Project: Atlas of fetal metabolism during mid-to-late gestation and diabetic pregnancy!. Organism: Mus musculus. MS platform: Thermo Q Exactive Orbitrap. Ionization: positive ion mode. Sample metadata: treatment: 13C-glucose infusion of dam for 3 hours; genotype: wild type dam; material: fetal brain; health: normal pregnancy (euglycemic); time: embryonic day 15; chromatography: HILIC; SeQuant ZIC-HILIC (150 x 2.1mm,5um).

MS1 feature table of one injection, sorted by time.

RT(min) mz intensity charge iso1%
5.53 353.1902 2.3e4 - -
5.53 172.0363 2.2e4 - -
5.53 212.1393 2.2e4 - -
5.53 141.1129 2.0e4 - -
5.53 357.2005 1.9e4 - -
5.53 215.1019 1.7e4 - -
5.53 141.0475 1.7e4 - -
5.53 244.1896 1.6e4 - -
5.53 198.1230 1.6e4 - -
5.53 95.0606 1.4e4 - -
5.53 147.0469 1.3e4 - -
5.53 434.1041 1.2e4 - -
5.58 194.1016 1.7e5 1 9
5.58 319.1123 1.6e5 1 15
5.58 212.1300 1.4e5 - -
5.58 244.1098 1.3e5 1 13
5.58 300.1904 1.1e5 - -
5.58 448.1909 1.1e5 1 25
5.58 130.0925 8.6e4 - -
5.58 130.0653 7.0e4 - -
5.58 351.1745 6.5e4 - -
5.58 187.1070 5.1e4 - -
5.58 245.0758 4.9e4 - -
5.58 192.1589 4.5e4 - -
5.58 212.0534 3.7e4 - -
5.58 119.0922 3.4e4 - -
5.58 500.2946 3.4e4 - -
5.58 395.1403 2.9e4 - -
5.58 196.0629 2.4e4 - -
5.58 162.0495 2.3e4 - -
5.58 477.1603 1.9e4 - -
5.58 100.0758 1.7e4 - -
5.64 267.0576 2.3e5 1 11
5.64 368.2163 1.2e5 1 21
5.64 259.1641 8.1e4 - -
5.64 170.1164 4.6e4 - -
5.64 364.1696 4.6e4 - -
5.64 171.0890 4.3e4 - -
5.64 352.1694 3.9e4 - -
5.64 200.1208 3.9e4 - -
5.64 410.2242 3.1e4 - -
5.64 413.1758 3.0e4 - -
5.64 176.0912 2.9e4 - -
5.64 235.0916 2.9e4 - -
5.64 323.1619 2.9e4 - -
5.64 240.1080 2.6e4 - -
5.64 233.1487 2.4e4 - -
5.69 130.0808 1.8e5 - -
5.69 281.1344 1.2e5 - -
5.69 118.0531 1.2e5 - -
5.69 244.1280 5.0e4 - -
5.69 216.1222 4.9e4 - -
5.69 192.1224 3.5e4 - -
5.69 478.1445 3.5e4 - -
5.69 283.0314 2.0e4 - -
5.69 81.0451 1.4e4 - -
5.74 166.0718 2.4e5 - -
5.74 130.1014 2.4e5 1 18
5.74 359.1546 1.0e5 - -
5.74 152.0676 9.1e4 - -
5.74 262.1383 6.6e4 - -
5.74 786.1608 4.7e4 - -
5.74 170.0678 3.3e4 - -
5.74 145.0965 1.8e4 - -
5.79 267.1189 9.5e4 - -
5.79 316.1146 5.6e4 - -
5.79 191.1295 4.9e4 - -
5.79 174.0381 4.8e4 - -
5.79 381.1789 4.5e4 - -
5.79 257.0733 4.0e4 - -
5.84 119.0942 4.1e4 - -
5.84 168.0683 3.6e4 - -
5.84 224.0578 3.2e4 - -
5.89 130.0824 2.2e5 - -
5.89 117.0396 2.1e5 - -
5.89 232.1310 1.5e5 - -
5.89 72.0723 1.0e5 - -
5.89 157.0968 8.8e4 - -
5.89 160.0341 6.6e4 - -
5.89 155.0423 5.6e4 - -
5.89 231.0925 4.1e4 - -
5.94 297.1435 8.5e4 - -
5.94 154.0261 8.3e4 - -
5.94 123.0440 7.6e4 - -
5.94 90.0552 6.6e4 - -
5.94 211.1043 5.4e4 - -
5.94 111.0552 5.3e4 - -
5.94 231.0395 4.2e4 - -
5.94 182.1449 3.9e4 - -
5.94 261.1196 3.8e4 - -
5.94 287.1777 3.0e4 - -
5.94 73.0756 2.0e4 - -
6.00 250.0501 2.4e5 - -
6.00 272.0789 2.3e5 - -
6.00 229.1539 2.2e5 - -
6.00 71.0690 2.1e5 - -
6.00 160.0963 1.9e5 - -
6.00 354.2006 1.5e5 1 25
6.00 309.1465 1.4e5 - -
6.00 198.0884 1.3e5 - -
